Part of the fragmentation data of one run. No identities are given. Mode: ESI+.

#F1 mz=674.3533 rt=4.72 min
120.083   7
191.116   6
214.116   6
226.160   5
246.090   13
255.194   6
275.094   5
295.171   6
299.172   5
300.147   6
329.168   5
345.669   6
359.171   5
458.215   5
463.241   7
540.681   7
544.377   5
558.809   7
559.277   5
568.286   6
584.263   5
584.900   5
592.800   5
593.797   5
597.321   7
601.839   18
615.355   6
624.820   6
625.831   5
633.732   6
636.835   5
638.878   9
668.354   8
670.110   8
672.092   5
674.349   100

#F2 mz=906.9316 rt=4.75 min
83.064   7
187.069   7
201.086   15
213.090   7
248.094   8
292.219   7
333.121   12
334.173   8
337.103   6
347.151   11
361.218   8
364.159   7
370.901   6
390.962   7
419.238   7
461.259   6
480.190   7
489.504   7
552.271   6
560.241   8
610.792   7
663.201   8
740.106   8
744.812   9
745.375   6
746.414   8
752.979   6
771.365   7
784.405   9
784.897   11
861.269   8
863.485   6
892.332   7
898.435   7
904.449   10
906.936   100

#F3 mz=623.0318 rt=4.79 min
132.108   15
162.098   14
166.085   12
168.010   19
197.126   17
215.137   17
226.081   19
227.127   13
237.132   12
247.155   12
265.029   13
328.212   14
342.817   15
346.677   13
350.964   12
371.177   13
390.768   14
400.702   16
402.009   13
413.977   17
415.964   12
430.157   12
430.989   13
459.494   12
477.986   18
478.827   18
478.993   12
489.686   12
517.195   12
540.004   85
558.009   33
562.720   13
590.742   16
610.134   13
614.839   14
623.035   100

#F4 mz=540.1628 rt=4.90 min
91.061   8
120.082   8
146.063   14
153.067   9
185.087   8
196.095   9
221.130   8
240.076   10
243.081   11
244.108   10
252.073   8
253.863   7
255.109   10
258.097   8
259.100   12
276.128   10
283.144   10
297.209   10
304.940   8
307.115   12
307.159   9
330.952   8
333.133   9
340.712   11
365.138   12
365.161   13
378.152   28
379.158   18
383.168   12
394.142   9
395.116   9
411.151   27
449.191   100
450.198   20
529.258   8
540.165   48

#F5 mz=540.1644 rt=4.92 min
160.043   4
181.084   4
243.077   10
244.092   4
244.103   5
258.099   5
276.132   23
307.112   11
308.118   4
332.146   5
333.155   6
349.144   5
350.155   7
363.131   5
364.138   10
378.153   27
379.162   25
380.159   8
383.147   6
394.151   11
397.197   4
405.160   4
411.151   33
412.151   7
449.191   100
450.204   15
451.198   4
476.201   5
540.163   94

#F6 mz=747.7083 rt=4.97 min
89.068   8
104.061   8
106.056   7
201.067   10
234.127   8
246.089   32
246.119   10
315.111   8
333.122   18
361.261   9
388.206   7
403.177   7
435.181   18
452.204   8
453.194   9
463.183   9
464.158   8
480.192   15
517.305   10
522.304   8
562.232   11
572.005   7
579.250   10
605.563   13
654.550   7
660.878   11
666.915   7
697.395   8
702.351   7
703.367   10
704.371   7
716.912   9
735.364   8
741.705   16
742.359   19
747.712   100

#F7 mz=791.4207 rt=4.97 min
118.089   7
120.081   8
164.936   8
166.082   7
199.182   7
205.119   8
227.177   13
352.274   7
385.195   7
471.778   8
548.768   11
603.530   17
604.539   8
605.550   100
606.545   23
668.779   8
677.632   9
678.574   8
680.681   7
683.143   11
688.068   7
703.361   8
724.896   9
728.578   7
736.648   10
742.883   9
755.162   7
756.079   8
757.399   8
787.898   8
788.177   8
788.994   7
789.096   8
789.737   18
791.414   32

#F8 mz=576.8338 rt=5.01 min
86.102   36
103.060   10
115.039   12
141.100   9
156.126   10
183.115   11
200.138   100
227.178   12
228.136   25
229.154   20
251.095   9
258.107   12
277.139   9
324.912   9
331.024   10
336.975   10
344.168   12
356.190   42
356.240   10
388.154   9
390.185   11
406.750   9
415.391   9
433.469   10
435.156   10
461.108   9
469.209   10
469.289   16
481.206   9
485.738   10
505.197   10
524.790   10
557.071   10
563.444   12
574.829   11
576.827   14

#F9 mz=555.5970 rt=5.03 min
86.101   82
110.076   54
120.085   100
159.092   47
166.981   30
172.116   40
200.178   33
201.138   41
227.174   31
228.178   32
234.161   31
239.004   29
249.117   29
254.165   30
282.018   33
323.975   35
327.943   34
328.189   41
335.139   34
353.148   30
357.148   36
359.735   36
364.239   35
384.704   43
388.135   36
394.161   46
414.267   37
415.086   30
424.198   28
464.833   33
486.279   58
535.238   28
555.596   30

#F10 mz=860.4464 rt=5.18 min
136.135   11
204.139   11
216.098   32
267.133   30
329.185   14
344.150   11
363.162   37
364.148   21
381.175   100
382.179   18
442.257   13
476.250   17
477.237   16
478.236   14
488.180   12
494.261   92
495.263   25
557.281   11
603.524   18
604.818   24
613.811   15
614.325   11
670.357   33
670.866   17
671.367   16
708.390   12
771.384   12
777.908   68
778.409   74
778.907   19
779.403   10
851.446   46
851.941   55
852.445   25
852.927   18
860.452   37

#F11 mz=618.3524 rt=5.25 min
86.100   25
101.074   23
129.105   11
185.168   18
203.046   11
213.159   23
231.170   100
232.173   13
234.124   18
262.116   16
277.115   18
279.142   11
300.102   11
330.099   10
332.968   12
334.134   10
373.156   10
387.725   13
390.181   17
391.185   24
421.155   11
440.868   10
443.280   11
447.251   19
460.919   15
473.248   11
503.264   19
511.034   15
519.215   32
520.223   23
523.532   11
527.508   12
559.735   10
587.318   11
594.999   11
615.809   11

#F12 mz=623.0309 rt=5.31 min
120.085   21
137.060   29
169.099   18
170.856   19
179.033   26
185.120   18
190.977   18
217.102   22
226.120   27
234.127   22
277.108   19
287.942   21
290.922   19
307.946   19
351.962   22
365.011   23
377.096   19
377.720   21
378.731   28
379.967   22
393.978   38
415.183   19
444.814   19
455.988   31
457.982   19
461.188   20
461.919   22
469.943   21
475.005   21
477.986   37
521.786   21
540.013   93
541.048   21
558.007   25
598.071   21
623.033   100

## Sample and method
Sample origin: Homo sapiens
Acquired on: maXis
Run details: extract: ethyl acetate and methanol; clinical group: cystic fibrosis; method: Bruker maXis Impact II, C18 reversed-phase LC-MS/MS; material: sputum
Dataset: Longitudinal CF Sputum Samples
MassIVE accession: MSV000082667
